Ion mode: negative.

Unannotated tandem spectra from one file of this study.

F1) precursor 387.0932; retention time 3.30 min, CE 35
>50%: m/z 341.0826
10-50%: m/z 342.0863
<10%: m/z 288.9876,306.8344,319.0988,274.0279,311.0692

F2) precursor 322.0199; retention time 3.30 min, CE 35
>50%: m/z 224.0425
<10%: m/z 232.8944,225.0464,250.9774,125.0011

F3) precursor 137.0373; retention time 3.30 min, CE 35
>50%: m/z 93.0429
10-50%: m/z 93.0542,118.0405,109.0393,92.0350,108.0314,94.0381
<10%: m/z 92.0585,92.9280,108.0549,74.9973,119.0438,75.0154

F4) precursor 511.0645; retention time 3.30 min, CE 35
>50%: m/z 161.9863,348.0696
10-50%: m/z 359.9776,359.9005,381.0146,433.0004
<10%: m/z 465.9950,465.0021,304.9989,212.9489,261.0093,474.9707,392.0368,412.7597

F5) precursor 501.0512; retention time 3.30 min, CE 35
>50%: m/z 381.0071
10-50%: m/z 382.0103,380.8228,411.0178
<10%: m/z 381.0493,298.0693,348.0698,365.1349,387.1157,350.8936,421.7505,369.1049

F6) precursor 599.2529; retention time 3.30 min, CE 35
>50%: m/z 581.2389
10-50%: m/z 511.2274,308.1302,537.2454,290.1180,582.2422,519.2332
<10%: m/z 501.9183,512.2308,410.1709,563.2266,500.8202,538.2495,503.2006

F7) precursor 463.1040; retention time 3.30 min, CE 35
>50%: m/z 365.1351,310.9389
10-50%: m/z 311.9420,287.9793,312.9340,206.9278,381.0149,366.1385,420.0622,361.0450,444.0837,328.9494,417.9815
<10%: m/z 152.9173

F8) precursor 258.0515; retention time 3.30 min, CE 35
>50%: m/z 145.0290,112.0156
10-50%: m/z 152.0144,170.0266,105.0303,208.9033,215.0411,198.0242,221.8645
<10%: m/z 241.0706,212.9931,240.1115,190.9298,115.0156

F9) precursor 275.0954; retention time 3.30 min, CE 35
>50%: m/z 162.0361
<10%: m/z 256.0685,231.9771,163.0400,230.0302,258.1208,257.0719

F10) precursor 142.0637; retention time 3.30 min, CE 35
>50%: m/z 98.0693,74.0306
<10%: m/z 82.0365,99.0534,96.0535,114.0658,98.0328,99.0727

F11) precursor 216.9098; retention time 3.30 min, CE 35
>50%: m/z 96.9659

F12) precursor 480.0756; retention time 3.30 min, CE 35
>50%: m/z 348.0696
10-50%: m/z 436.0874,437.0410,182.8900,328.9117,212.9007,338.1177,303.9428,298.9010,349.0730
<10%: m/z 154.8952,280.8906,461.9719,360.1000
